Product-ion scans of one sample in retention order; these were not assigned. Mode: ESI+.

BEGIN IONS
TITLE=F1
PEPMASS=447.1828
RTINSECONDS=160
129.1002 14
406.2075 5
445.1695 11
447.1832 100
END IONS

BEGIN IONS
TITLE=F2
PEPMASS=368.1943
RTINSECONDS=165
176.1069 11
266.9430 3
283.1386 11
368.1945 100
END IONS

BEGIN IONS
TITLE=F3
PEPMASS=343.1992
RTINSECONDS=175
99.0434 7
101.0205 4
102.0880 5
123.1155 18
124.1188 4
129.0993 4
145.0494 49
146.0509 5
150.0896 5
152.1056 6
176.1077 7
178.1194 5
202.1072 100
203.1099 9
228.1223 5
END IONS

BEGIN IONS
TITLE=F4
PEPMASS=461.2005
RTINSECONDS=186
110.0720 1
120.0801 1
129.1048 1
136.0763 1
139.1111 1
179.0469 1
285.1304 1
459.1841 14
461.2009 100
END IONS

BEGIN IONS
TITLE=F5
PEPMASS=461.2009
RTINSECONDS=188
84.0436 1
84.0786 2
110.0705 2
116.0145 1
120.0821 1
129.1001 3
130.0476 3
136.0745 1
139.1118 9
144.0119 2
162.0218 5
177.0330 2
179.0500 3
299.1411 3
459.1872 43
461.2010 100
END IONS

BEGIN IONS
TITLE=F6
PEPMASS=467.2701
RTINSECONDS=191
70.0667 3
86.0978 10
102.0551 3
110.0723 4
116.0179 5
120.0825 5
129.1032 9
130.0511 9
130.1079 3
139.1129 45
140.1165 4
142.0349 3
144.0111 3
162.0249 16
177.0357 8
179.0498 24
181.0478 4
199.1098 3
199.1857 4
215.1417 4
233.0598 9
291.0668 3
308.0926 10
382.1815 3
382.2157 27
383.2147 3
465.2489 4
467.2695 100
END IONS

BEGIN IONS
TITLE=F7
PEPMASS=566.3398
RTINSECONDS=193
84.0833 3
86.0994 5
102.0562 3
120.0819 6
129.1035 12
136.0774 3
226.1186 3
564.3046 3
566.3411 100
END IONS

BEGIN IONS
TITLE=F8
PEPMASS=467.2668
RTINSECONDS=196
116.0166 1
120.0827 2
129.1012 2
139.1129 3
162.0235 2
179.0496 6
190.1247 4
297.1608 3
382.2143 41
383.2154 9
467.2672 100
END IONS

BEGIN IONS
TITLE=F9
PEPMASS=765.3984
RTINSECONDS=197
72.0824 19
84.0454 25
84.0820 13
86.0974 85
102.0556 50
110.0742 10
129.0641 10
129.1024 51
130.0514 21
136.0775 17
148.0616 90
157.1341 23
159.0928 13
173.0919 9
173.1306 9
185.1337 15
185.1668 100
186.1705 10
201.0878 10
213.1602 49
244.1327 12
261.1478 83
262.1519 12
332.1882 10
517.2279 9
621.8467 9
682.6060 10
683.1185 13
END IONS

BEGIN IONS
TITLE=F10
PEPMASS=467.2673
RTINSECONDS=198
110.0723 3
129.1026 5
136.0775 1
155.0710 5
190.1293 2
297.1597 3
382.2144 46
383.2173 12
384.2216 2
467.2682 100
END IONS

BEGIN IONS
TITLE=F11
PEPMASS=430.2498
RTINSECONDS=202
81.0722 4
84.0803 4
99.0462 6
102.0925 5
115.0406 10
123.1185 15
124.1220 3
159.0671 27
160.0696 4
176.0941 4
216.1253 100
217.1281 10
242.1406 5
430.2444 10
END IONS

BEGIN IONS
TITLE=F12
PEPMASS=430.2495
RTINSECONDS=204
81.0716 4
84.0823 4
99.0456 6
102.0927 8
115.0405 12
123.1186 16
159.0675 30
176.0944 4
216.1255 100
217.1284 14
242.1407 6
430.2492 11
END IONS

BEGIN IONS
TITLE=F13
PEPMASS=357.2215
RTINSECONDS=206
81.0723 9
84.0820 9
99.0450 27
102.0915 18
115.0396 25
123.1189 43
124.1216 5
128.1100 6
143.0966 48
145.0509 18
156.1023 8
159.0665 61
202.1105 64
203.1126 9
216.1254 100
217.1305 12
227.1421 4
228.1258 10
242.1419 10
245.1515 9
250.1564 21
290.9111 5
324.2198 10
END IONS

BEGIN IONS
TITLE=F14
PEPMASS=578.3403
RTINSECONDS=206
84.0829 4
86.0976 4
102.0582 4
104.0537 3
129.1046 11
201.1277 3
226.1222 3
493.2862 9
494.2818 3
578.3390 100
END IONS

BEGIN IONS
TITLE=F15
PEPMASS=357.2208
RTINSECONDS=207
81.0712 15
84.0824 8
95.0876 5
99.0452 33
101.0241 9
102.0930 21
115.0406 33
123.1188 50
128.1069 8
140.1445 10
143.0962 52
144.0673 6
145.0510 47
156.1042 5
159.0675 70
176.0949 6
202.1104 99
203.1114 14
216.1259 100
217.1305 11
227.1503 4
228.1251 8
242.1414 10
245.1529 6
250.1587 19
324.2238 15
END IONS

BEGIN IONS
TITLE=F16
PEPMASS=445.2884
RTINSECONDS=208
84.0827 5
98.0582 7
105.0708 9
124.0774 16
129.1042 7
150.0936 100
151.0964 14
190.1249 76
191.1269 9
209.1300 6
235.1473 27
236.1503 4
275.1815 28
END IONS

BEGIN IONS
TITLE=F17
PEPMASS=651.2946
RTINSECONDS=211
86.0983 2
120.0833 3
129.1055 3
136.0788 3
188.0739 2
201.1271 3
215.1445 2
235.1128 2
496.2836 2
649.2764 13
651.2960 100
END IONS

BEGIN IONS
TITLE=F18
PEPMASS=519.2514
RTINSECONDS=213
86.0984 5
102.0596 3
120.0827 5
129.1027 5
162.0305 4
477.2590 3
516.8142 5
517.2341 24
519.2515 100
END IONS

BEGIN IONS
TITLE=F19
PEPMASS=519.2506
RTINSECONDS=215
84.0828 8
86.0993 10
110.0738 10
129.1054 12
155.0762 6
202.1246 5
271.1171 5
329.1659 8
477.2700 15
516.8059 6
517.2379 41
517.3140 7
519.2521 100
END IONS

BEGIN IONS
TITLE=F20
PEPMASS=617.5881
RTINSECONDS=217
72.0838 30
84.0459 13
84.0829 26
86.0981 18
102.0577 21
110.0732 32
129.1047 71
159.0950 89
166.0648 66
171.1177 10
175.1116 28
186.0918 11
186.1260 22
209.1432 30
217.0859 11
220.1122 38
223.1598 11
237.1394 100
238.1427 21
240.1384 15
251.1558 14
350.2276 33
372.2109 10
476.0067 12
477.9996 22
518.7875 17
540.0184 38
558.0309 17
END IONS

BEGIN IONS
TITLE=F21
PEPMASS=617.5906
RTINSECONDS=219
72.0829 19
84.0838 31
86.0989 22
102.0569 36
110.0734 26
120.0844 14
129.1051 67
130.0671 14
143.1192 13
159.0950 78
166.0646 63
175.1118 36
186.1286 24
209.1453 31
220.1144 42
223.1614 19
237.1407 100
238.1432 19
251.1540 14
350.2291 34
393.9810 17
415.9846 19
455.9989 15
476.0043 20
477.9996 24
518.7932 20
540.0188 87
558.0334 34
END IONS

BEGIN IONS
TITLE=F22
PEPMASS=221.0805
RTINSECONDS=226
131.0641 20
132.0718 48
147.0593 30
148.0672 59
149.0695 6
163.0388 5
176.9823 4
180.0395 100
181.0445 7
END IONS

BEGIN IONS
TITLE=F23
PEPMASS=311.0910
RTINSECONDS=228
92.0525 18
108.0478 38
125.0621 3
141.0566 3
154.0657 9
155.0731 8
156.0161 41
156.0815 100
157.0838 7
173.0636 8
218.0306 8
230.0869 4
245.1100 12
311.0905 22
END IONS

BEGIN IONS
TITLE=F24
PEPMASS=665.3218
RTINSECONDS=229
84.0840 3
86.1001 4
110.0755 2
120.0862 2
129.1063 6
136.0779 3
159.0915 2
323.7112 2
379.2505 3
434.7840 2
622.0468 3
663.3041 20
663.4442 2
665.3220 100
END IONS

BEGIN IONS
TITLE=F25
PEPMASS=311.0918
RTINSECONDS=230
92.0528 20
108.0481 35
127.0542 4
141.0581 4
154.0663 10
155.0740 8
156.0167 42
156.0822 100
157.0847 7
173.0642 7
218.0305 8
230.0879 4
245.1121 12
311.0921 20
END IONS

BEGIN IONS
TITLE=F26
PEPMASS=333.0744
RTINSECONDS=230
92.0543 4
108.0473 4
127.0541 4
156.0838 7
177.0561 4
245.1096 4
331.2268 5
333.0754 100
END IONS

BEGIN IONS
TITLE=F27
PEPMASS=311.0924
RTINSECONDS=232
92.0531 23
108.0483 39
110.0640 3
127.0547 4
141.0582 4
154.0666 11
155.0742 8
156.0170 41
156.0824 100
157.0853 7
173.0646 8
218.0312 8
230.0879 4
245.1123 11
311.0925 18
END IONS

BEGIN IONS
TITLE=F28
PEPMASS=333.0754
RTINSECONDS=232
92.0538 5
143.0960 5
156.0177 6
156.0839 11
170.0574 5
177.0567 7
333.0754 100
END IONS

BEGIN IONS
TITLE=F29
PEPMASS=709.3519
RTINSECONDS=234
70.0686 11
84.0482 20
84.0840 34
86.0997 45
102.0593 19
104.0562 20
110.0750 18
120.0854 23
129.1067 100
136.0806 34
149.0797 19
181.1039 9
186.1306 13
187.1513 31
195.1222 10
197.1375 12
201.1314 14
203.0731 9
209.0992 9
214.1642 10
215.1476 11
233.1753 11
240.1417 11
260.1160 41
300.1298 14
373.2046 12
707.3359 17
709.3525 37
END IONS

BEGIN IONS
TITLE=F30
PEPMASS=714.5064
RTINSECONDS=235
70.0690 22
84.0480 27
84.0845 40
86.0996 49
101.0755 14
102.0585 24
104.0563 32
110.0750 18
120.0852 19
129.1069 100
136.0811 35
149.0797 25
157.1018 11
186.1310 19
187.1506 37
197.1346 12
201.1302 17
214.1640 10
215.1463 20
240.1430 12
244.0998 11
260.1152 55
300.1289 12
304.1261 10
373.2032 22
510.8473 12
661.4314 18
661.9380 14
END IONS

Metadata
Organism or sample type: Mus musculus
MS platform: impact
Study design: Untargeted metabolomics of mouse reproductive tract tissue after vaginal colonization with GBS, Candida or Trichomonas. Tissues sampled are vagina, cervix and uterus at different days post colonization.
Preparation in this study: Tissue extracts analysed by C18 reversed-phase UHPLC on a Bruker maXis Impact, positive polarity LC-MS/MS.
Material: uterus
Method: C18 RP-UHPLC positive maXis Impact
Treatment: Candida colonization
